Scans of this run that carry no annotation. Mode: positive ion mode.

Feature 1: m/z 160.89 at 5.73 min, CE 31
mz	I(rel)
86.33	1
101.09	2
101.94	2
105.21	2
114.17	4
115.16	1
116.21	1
117.09	3
118.10	3
119.11	6
128.15	10
129.13	100
132.12	2
133.12	4
142.13	7
143.12	14
144.05	4

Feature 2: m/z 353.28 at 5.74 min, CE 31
mz	I(rel)
177.18	11
178.08	16
209.15	14
296.42	11
307.03	15
309.39	21
311.21	49
312.37	27
320.51	29
321.23	53
323.11	26
325.14	14
335.12	100
336.43	17
338.36	22
339.40	15
351.36	16
353.26	14

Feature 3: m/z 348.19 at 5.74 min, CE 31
mz	I(rel)
135.15	15
161.17	17
175.23	14
189.17	15
203.21	12
223.11	15
235.25	12
249.23	20
261.25	15
275.25	14
277.24	13
279.35	13
289.24	11
313.19	15
315.18	12
329.31	14
330.77	33
331.40	100

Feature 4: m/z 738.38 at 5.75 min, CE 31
mz	I(rel)
215.84	1
216.69	3
287.47	1
288.90	100
358.76	2
360.09	5
360.87	31
430.96	3
432.81	50
503.12	2
503.78	3
504.94	34
576.80	26
647.75	4
648.44	3
649.07	13
720.41	13
721.13	70

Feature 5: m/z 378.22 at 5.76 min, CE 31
mz	I(rel)
145.07	13
181.03	19
189.04	8
215.46	4
216.62	29
224.48	9
225.13	24
252.44	5
260.11	4
261.14	20
288.98	18
294.33	5
345.19	5
346.27	7
347.24	7
359.25	6
360.36	14
361.05	100

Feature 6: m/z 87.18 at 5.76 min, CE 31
mz	I(rel)
55.08	100
57.13	8
59.01	1
69.16	62
87.06	1

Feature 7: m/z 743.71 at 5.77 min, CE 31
mz	I(rel)
290.04	20
290.69	11
306.62	21
435.79	12
508.08	14
580.19	15
601.29	18
603.53	11
654.84	13
670.70	14
682.72	11
685.68	11
697.45	15
707.21	26
710.50	12
711.45	16
724.93	100
725.71	11

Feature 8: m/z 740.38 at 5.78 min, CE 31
mz	I(rel)
288.33	7
288.98	60
290.07	15
360.20	7
360.95	25
361.96	7
431.58	7
432.87	35
433.95	11
504.96	31
506.06	6
576.99	13
577.97	8
649.08	13
650.03	5
720.54	11
721.17	100
722.11	42

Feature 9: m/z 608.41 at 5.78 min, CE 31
mz	I(rel)
551.28	1
558.58	2
559.44	9
575.41	2
577.42	1
589.02	2
590.23	20
591.22	100

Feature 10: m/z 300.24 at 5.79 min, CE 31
mz	I(rel)
267.12	3
271.05	1
281.09	1
283.06	100

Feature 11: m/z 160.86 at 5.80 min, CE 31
mz	I(rel)
117.01	2
118.18	1
128.03	4
129.02	100
132.16	1
133.17	1
142.09	2
143.04	4
144.10	1

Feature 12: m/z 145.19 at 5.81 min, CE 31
mz	I(rel)
85.07	100
86.11	7
98.08	1
99.10	2
101.06	2
103.15	5
127.06	47

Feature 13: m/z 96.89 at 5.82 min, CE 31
mz	I(rel)
55.09	36
67.13	17
68.85	100
79.19	50
97.18	7

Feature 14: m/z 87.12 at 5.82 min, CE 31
mz	I(rel)
55.07	100
57.13	9
59.20	2
69.15	67
87.10	2

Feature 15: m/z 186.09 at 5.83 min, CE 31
mz	I(rel)
110.10	100
111.15	8
123.18	2
125.03	3
126.09	7
131.04	2
139.14	5
140.06	3
141.09	2
143.22	3
149.19	2
153.08	17
154.10	5
155.06	3
157.05	8
167.06	48
168.07	15
169.11	16

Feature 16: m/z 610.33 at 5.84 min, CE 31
mz	I(rel)
221.15	4
267.02	15
268.00	3
281.13	8
284.77	2
355.05	63
356.15	15
370.82	4
488.93	2
559.68	2
560.67	4
561.50	3
577.12	7
578.27	3
579.48	3
591.63	62
592.31	100
593.23	22

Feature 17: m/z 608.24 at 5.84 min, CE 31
mz	I(rel)
340.45	3
409.68	3
533.69	2
549.32	3
551.20	6
557.42	4
558.69	7
559.60	9
571.74	3
572.58	2
573.73	3
575.32	12
576.30	5
577.27	3
588.51	5
589.31	28
590.24	65
591.30	100

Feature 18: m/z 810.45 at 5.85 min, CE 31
mz	I(rel)
288.45	30
289.09	100
360.99	57
432.08	22
433.04	61
504.34	24
505.05	34
551.51	16
552.30	26
576.51	12
577.21	29
648.55	20
649.27	15
721.09	12
749.43	23
750.47	18
792.67	31
793.31	67

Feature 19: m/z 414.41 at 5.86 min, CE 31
mz	I(rel)
188.96	15
216.74	17
225.12	15
261.24	21
295.24	44
301.19	100
302.18	18
321.23	12
353.29	16
369.33	26
371.27	47
381.21	41
383.23	26
387.16	11
389.09	18
394.93	12
396.09	18
396.99	28

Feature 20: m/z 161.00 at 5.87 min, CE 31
mz	I(rel)
114.17	1
115.20	1
117.08	1
118.08	2
119.09	1
128.17	5
129.03	100
132.08	1
133.04	3
142.08	2
143.10	5
144.12	2

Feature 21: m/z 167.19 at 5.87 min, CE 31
mz	I(rel)
107.14	1
120.11	3
121.14	3
125.17	1
134.96	100
139.23	1
149.05	10
149.95	1
152.86	4
167.16	1

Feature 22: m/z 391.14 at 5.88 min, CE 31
mz	I(rel)
149.13	100
167.08	15
251.10	3
260.07	3
260.82	4
278.83	23
289.69	3
305.41	3
327.39	2
333.14	3
334.65	3
345.22	13
358.63	7
359.40	15
361.13	3
372.74	8
373.43	7
391.18	4

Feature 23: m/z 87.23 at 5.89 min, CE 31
mz	I(rel)
55.09	100
57.10	7
59.20	1
69.07	62
87.17	2

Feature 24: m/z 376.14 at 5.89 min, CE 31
mz	I(rel)
265.28	1
345.36	2
359.07	100

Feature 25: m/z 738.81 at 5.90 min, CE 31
mz	I(rel)
289.08	17
345.23	7
347.34	8
360.29	6
361.09	7
433.17	7
505.04	6
597.59	12
677.22	8
693.51	6
695.38	100
696.40	14
705.50	17
706.51	12
708.46	6
719.55	8
720.58	13
721.46	26

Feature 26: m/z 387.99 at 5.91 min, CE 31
mz	I(rel)
296.43	17
325.07	17
327.10	23
339.00	18
341.30	41
342.42	11
355.04	55
356.10	36
357.06	12
358.99	100
360.02	18
361.23	13
369.29	36
370.32	62
371.25	91
372.08	15
372.92	11
388.17	13

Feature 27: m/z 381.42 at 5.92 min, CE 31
mz	I(rel)
111.20	19
147.20	25
192.12	36
241.05	29
259.36	21
263.14	25
263.79	22
279.45	36
292.26	26
310.15	30
331.21	40
339.70	20
348.23	60
349.30	100
362.82	61
363.76	56
365.07	41
372.75	24

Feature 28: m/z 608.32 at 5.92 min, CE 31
mz	I(rel)
337.14	2
338.25	1
547.18	2
549.26	2
558.82	2
559.44	13
575.46	3
576.49	3
577.62	1
578.68	1
588.58	3
589.28	7
590.60	34
591.28	100

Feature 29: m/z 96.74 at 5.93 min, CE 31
mz	I(rel)
55.00	100
69.18	20
79.29	58
82.06	36

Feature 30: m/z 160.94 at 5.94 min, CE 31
mz	I(rel)
114.08	1
117.11	2
128.99	100
133.08	1
142.12	2
143.07	4
144.11	1

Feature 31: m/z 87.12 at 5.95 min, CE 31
mz	I(rel)
55.16	100
57.22	9
59.24	2
69.08	68
87.08	3

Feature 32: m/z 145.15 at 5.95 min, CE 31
mz	I(rel)
85.09	100
86.11	6
98.25	1
99.16	2
101.07	4
103.18	4
127.06	47

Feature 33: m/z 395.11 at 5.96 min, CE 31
mz	I(rel)
153.06	100
264.04	4
264.91	22

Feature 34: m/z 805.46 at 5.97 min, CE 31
mz	I(rel)
264.31	47
479.15	50
524.25	39
608.93	61
626.50	76
660.60	46
747.58	77
758.28	56
759.49	100
760.61	71
761.39	62
762.34	55
763.25	46
769.02	53
773.49	39
774.45	39
785.90	65
787.55	54

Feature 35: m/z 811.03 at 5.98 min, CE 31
mz	I(rel)
417.26	100
612.08	3
612.99	1

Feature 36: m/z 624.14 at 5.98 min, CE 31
mz	I(rel)
314.05	5
314.88	3
370.12	14
371.03	10
402.99	1
426.33	100
427.25	34
428.83	1
431.14	1
453.09	2
475.16	4
515.02	2
587.19	4
588.15	2
589.29	2

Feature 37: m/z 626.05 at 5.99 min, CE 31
mz	I(rel)
314.84	5
315.59	2
316.25	4
370.97	16
371.70	7
372.31	11
427.07	100
427.74	41
428.39	73
457.05	1
477.20	1
479.07	2
516.73	2
517.96	1
518.97	2
589.32	4
590.31	1
591.24	2

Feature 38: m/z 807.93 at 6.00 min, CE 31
mz	I(rel)
264.55	100
524.07	51
526.92	55
609.98	52
626.54	79
627.58	55
652.23	43
662.22	53
682.49	52
717.15	42
746.93	55
762.65	82
765.18	47
776.20	41
777.61	53
789.78	37
790.58	75
792.25	40

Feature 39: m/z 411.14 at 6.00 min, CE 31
mz	I(rel)
290.56	8
299.13	17
317.44	13
331.02	9
349.85	46
350.81	100
351.78	11
365.09	29
366.80	39
367.86	10
377.10	8
378.64	13
383.00	9
384.98	12
392.67	29
393.52	11
394.46	9
396.08	11

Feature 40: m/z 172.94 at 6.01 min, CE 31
mz	I(rel)
140.98	100
158.87	1

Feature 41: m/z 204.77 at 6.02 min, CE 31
mz	I(rel)
84.13	7
149.09	2
154.18	3
159.16	4
159.97	15
160.94	100
161.96	4
163.02	6
168.82	3
169.97	6
171.94	5
173.09	7
176.35	3
177.06	5
179.05	23
186.16	23
187.09	27
188.10	2

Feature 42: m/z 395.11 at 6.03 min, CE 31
mz	I(rel)
153.08	100
264.73	22

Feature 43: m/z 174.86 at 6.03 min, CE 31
mz	I(rel)
140.99	1
143.03	100

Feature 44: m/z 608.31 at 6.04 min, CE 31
mz	I(rel)
546.63	2
551.32	1
552.24	1
558.99	5
559.59	10
561.13	3
562.48	1
563.17	2
573.51	6
574.90	3
575.87	2
576.74	2
588.58	2
589.36	12
590.60	40
591.27	100

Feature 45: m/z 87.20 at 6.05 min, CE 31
mz	I(rel)
55.16	100
57.16	10
59.24	1
69.16	70
87.13	1

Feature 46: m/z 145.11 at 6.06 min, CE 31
mz	I(rel)
85.08	100
86.06	6
99.09	2
100.04	2
101.04	11
103.16	5
127.05	47

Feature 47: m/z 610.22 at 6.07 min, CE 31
mz	I(rel)
267.15	1
311.13	2
339.28	2
354.96	4
559.49	2
560.40	6
573.48	2
574.47	7
575.46	1
577.36	2
591.22	72
592.20	100
593.24	10

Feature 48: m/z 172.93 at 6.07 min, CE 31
mz	I(rel)
140.97	100
158.84	1

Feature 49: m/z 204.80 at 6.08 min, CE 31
mz	I(rel)
84.10	3
126.17	3
145.12	3
149.08	3
159.03	3
160.00	4
160.97	74
168.43	3
169.42	18
170.18	27
171.97	9
173.08	6
176.18	3
177.13	3
179.03	19
186.12	45
187.08	100
187.95	5

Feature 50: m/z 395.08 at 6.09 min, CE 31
mz	I(rel)
152.13	14
153.12	100
209.03	1
263.36	4
264.29	19
264.97	26
309.21	2
323.40	1
332.12	1
349.01	4
362.23	3
363.14	7
364.76	5
376.43	3
377.23	5
377.96	1
379.93	1
380.62	2

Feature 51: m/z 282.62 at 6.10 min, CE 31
mz	I(rel)
153.05	60
181.16	11
210.20	6
211.15	8
222.01	8
223.15	14
236.09	11
237.00	19
238.07	6
239.07	11
247.23	14
249.93	32
251.03	44
255.15	6
264.27	32
265.08	100
266.02	11
266.91	14

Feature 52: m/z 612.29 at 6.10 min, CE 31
mz	I(rel)
311.29	5
312.29	2
339.24	6
340.44	5
355.02	5
356.08	7
357.07	3
561.35	2
562.37	8
563.36	3
575.20	2
576.48	8
577.47	7
579.32	6
580.58	4
593.34	54
594.25	100
595.26	9

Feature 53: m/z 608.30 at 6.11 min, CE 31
mz	I(rel)
323.45	1
551.29	1
557.41	2
558.34	2
559.38	11
561.15	2
572.96	1
573.58	3
574.58	1
575.34	2
576.38	1
577.33	1
588.54	1
589.33	7
590.34	26
591.22	100

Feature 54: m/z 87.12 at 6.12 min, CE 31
mz	I(rel)
55.09	100
57.15	10
59.19	1
69.09	54
87.19	2

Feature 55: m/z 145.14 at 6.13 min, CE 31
mz	I(rel)
85.10	100
86.18	6
99.08	2
101.01	4
103.10	4
113.10	1
127.05	45

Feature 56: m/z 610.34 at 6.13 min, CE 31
mz	I(rel)
311.21	5
323.34	5
324.31	5
325.36	4
337.32	3
339.33	4
353.49	2
355.04	6
356.04	2
560.41	5
561.45	5
574.49	9
575.51	7
577.45	5
578.53	2
591.55	41
592.30	100
593.27	42

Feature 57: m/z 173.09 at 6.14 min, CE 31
mz	I(rel)
141.06	100
158.78	1

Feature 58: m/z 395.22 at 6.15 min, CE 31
mz	I(rel)
151.97	19
153.12	100
263.97	12
264.86	47
295.42	10
309.29	11
323.18	13
348.28	22
349.20	64
362.29	82
363.25	31
364.34	16
364.95	19
367.71	10
375.86	15
377.19	31
378.65	12
379.73	34

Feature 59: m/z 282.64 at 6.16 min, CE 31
mz	I(rel)
153.11	31
181.11	7
211.07	11
220.13	8
223.07	12
227.24	8
233.07	8
235.95	12
236.97	23
239.02	9
247.07	25
250.07	25
251.08	44
254.35	8
264.29	37
265.18	100
266.19	8
267.08	8

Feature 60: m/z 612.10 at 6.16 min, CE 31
mz	I(rel)
313.34	7
314.32	3
337.31	5
338.38	2
340.36	3
354.92	8
356.05	5
357.08	2
561.47	3
562.37	6
575.40	5
576.45	5
580.34	3
592.51	10
593.28	68
594.17	100
595.27	4
599.68	3

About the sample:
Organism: Rattus norvegicus
Acquired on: Thermo Q Exactive Orbitrap
Material: brain tissue
Method: positive mode, reversed phase C18-PFP
Sample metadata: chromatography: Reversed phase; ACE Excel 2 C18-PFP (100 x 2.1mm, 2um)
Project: Cocaine administration and withdrawal
Accession: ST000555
